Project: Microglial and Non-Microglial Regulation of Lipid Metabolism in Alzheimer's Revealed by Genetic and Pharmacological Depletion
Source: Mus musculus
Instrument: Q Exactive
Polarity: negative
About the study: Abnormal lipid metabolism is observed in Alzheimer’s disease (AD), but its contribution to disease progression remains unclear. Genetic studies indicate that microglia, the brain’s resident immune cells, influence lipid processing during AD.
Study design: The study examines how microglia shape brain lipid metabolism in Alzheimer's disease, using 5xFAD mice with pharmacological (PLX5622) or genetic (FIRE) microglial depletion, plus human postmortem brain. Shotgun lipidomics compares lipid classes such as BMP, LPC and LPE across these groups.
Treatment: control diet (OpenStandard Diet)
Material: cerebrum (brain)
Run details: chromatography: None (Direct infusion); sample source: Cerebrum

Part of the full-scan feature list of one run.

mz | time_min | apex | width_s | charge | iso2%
736.984 | 1.81 | 4.0e3 | 6 | - | -
573.958 | 1.81 | 3.8e3 | 3 | - | -
658.442 | 1.82 | 4.2e3 | 7 | - | -
861.942 | 1.82 | 4.0e3 | 4 | - | -
850.925 | 1.83 | 4.0e3 | 8 | - | -
860.589 | 1.83 | 3.7e3 | 4 | - | -
701.528 | 1.83 | 3.6e3 | 10 | - | -
705.432 | 1.83 | 3.5e3 | 6 | - | -
889.933 | 1.83 | 3.4e3 | 3 | - | -
832.604 | 1.84 | 4.6e3 | 4 | - | -
824.958 | 1.84 | 4.4e3 | 7 | - | -
838.536 | 1.84 | 4.2e3 | 8 | - | -
852.935 | 1.84 | 3.7e3 | 8 | - | -
806.528 | 1.84 | 3.6e3 | 3 | - | -
586.958 | 1.86 | 4.0e3 | 9 | - | -
660.551 | 1.86 | 3.3e3 | 5 | - | -
551.954 | 1.87 | 3.6e3 | 3 | - | -
625.318 | 1.88 | 3.7e3 | 3 | - | -
692.958 | 1.88 | 3.6e3 | 10 | - | -
706.457 | 1.88 | 2.8e3 | 4 | - | -
574.974 | 1.89 | 2.9e3 | 4 | - | -
624.299 | 1.90 | 3.6e3 | 7 | - | -
573.329 | 1.90 | 2.9e3 | 2 | - | -
623.954 | 1.90 | 2.7e3 | 4 | - | -
806.495 | 1.90 | 2.7e3 | 5 | - | -
782.487 | 1.93 | 3.3e3 | 4 | - | -
800.498 | 1.93 | 3.2e3 | 5 | - | -
669.345 | 1.93 | 2.9e3 | 4 | - | -
890.949 | 1.93 | 2.4e3 | 4 | - | -
862.632 | 1.94 | 3.0e3 | 4 | - | -
796.445 | 1.94 | 3.0e3 | 6 | - | -
780.528 | 1.96 | 2.8e3 | 4 | - | -
573.957 | 1.96 | 2.5e3 | 4 | - | -
855.933 | 1.98 | 3.2e3 | 2 | - | -
726.426 | 2.00 | 4.6e3 | 10 | - | -
812.535 | 2.01 | 1.3e4 | 6 | - | -
876.427 | 2.01 | 1.2e4 | 6 | - | -
702.469 | 2.01 | 1.2e4 | 4 | - | -
718.464 | 2.01 | 1.0e4 | 4 | - | -
592.456 | 2.01 | 1.0e4 | 4 | - | -
824.519 | 2.01 | 9.6e3 | 3 | - | -
673.478 | 2.01 | 8.5e3 | 5 | - | -
865.499 | 2.01 | 7.5e3 | 3 | - | -
858.943 | 2.01 | 7.1e3 | 19 | - | -
756.419 | 2.01 | 6.7e3 | 2 | - | -
714.370 | 2.01 | 6.5e3 | 15 | - | -
782.508 | 2.01 | 6.1e3 | 6 | - | -
603.321 | 2.01 | 6.1e3 | 7 | - | -
933.919 | 2.01 | 4.9e3 | 4 | - | -
909.423 | 2.01 | 1.2e4 | 5 | - | -
608.950 | 2.01 | 1.0e4 | 5 | - | -
710.444 | 2.01 | 9.6e3 | 3 | - | -
806.529 | 2.01 | 8.8e3 | 4 | - | -
859.522 | 2.01 | 8.3e3 | 8 | - | -
748.473 | 2.01 | 7.3e3 | 5 | - | -
741.941 | 2.01 | 7.2e3 | 9 | - | -
942.419 | 2.01 | 6.1e3 | 4 | - | -
761.514 | 2.01 | 6.1e3 | 5 | - | -
883.923 | 2.01 | 6.0e3 | 7 | - | -
758.531 | 2.01 | 6.0e3 | 5 | - | -
862.977 | 2.01 | 5.6e3 | 4 | - | -
791.930 | 2.01 | 5.5e3 | 7 | - | -
992.416 | 2.01 | 5.5e3 | 7 | - | -
676.964 | 2.01 | 5.4e3 | 6 | - | -
660.551 | 2.01 | 4.9e3 | 4 | - | -
607.359 | 2.01 | 4.8e3 | 9 | - | -
663.423 | 2.01 | 4.4e3 | 8 | - | -
958.789 | 2.01 | 4.1e3 | 4 | - | -
713.270 | 2.01 | 4.0e3 | 13 | - | -
989.926 | 2.04 | 6.1e3 | 10 | - | -
625.292 | 2.04 | 4.4e3 | 6 | - | -
554.968 | 2.04 | 4.2e3 | 15 | - | -
792.527 | 2.05 | 5.4e3 | 9 | - | -
838.536 | 2.05 | 3.4e3 | 5 | - | -
810.436 | 2.06 | 5.9e3 | 8 | - | -
821.515 | 2.06 | 5.6e3 | 5 | - | -
618.446 | 2.06 | 5.6e3 | 9 | - | -
736.984 | 2.06 | 5.3e3 | 4 | - | -
552.191 | 2.06 | 4.9e3 | 8 | - | -
852.953 | 2.06 | 4.8e3 | 5 | - | -
958.938 | 2.07 | 4.0e3 | 8 | - | -
793.505 | 2.07 | 3.2e3 | 4 | - | -
721.463 | 2.07 | 3.1e3 | 5 | - | -
843.547 | 2.08 | 3.9e3 | 4 | - | -
681.959 | 2.08 | 5.5e3 | 8 | - | -
570.946 | 2.09 | 4.4e3 | 3 | - | -
918.946 | 2.10 | 8.8e3 | 11 | - | -
791.937 | 2.10 | 8.3e3 | 2 | - | -
806.931 | 2.10 | 6.5e3 | 7 | - | -
626.967 | 2.10 | 5.2e3 | 4 | - | -
635.447 | 2.10 | 4.7e3 | 4 | - | -
580.279 | 2.10 | 4.5e3 | 7 | - | -
559.377 | 2.10 | 4.5e3 | 7 | - | -
603.403 | 2.10 | 4.4e3 | 6 | - | -
915.836 | 2.10 | 4.3e3 | 7 | - | -
846.555 | 2.11 | 5.6e3 | 5 | - | -
879.603 | 2.11 | 4.1e3 | 8 | - | -
655.949 | 2.12 | 3.4e3 | 3 | - | -
596.998 | 2.12 | 3.3e3 | 9 | - | -
631.962 | 2.13 | 4.2e3 | 9 | - | -
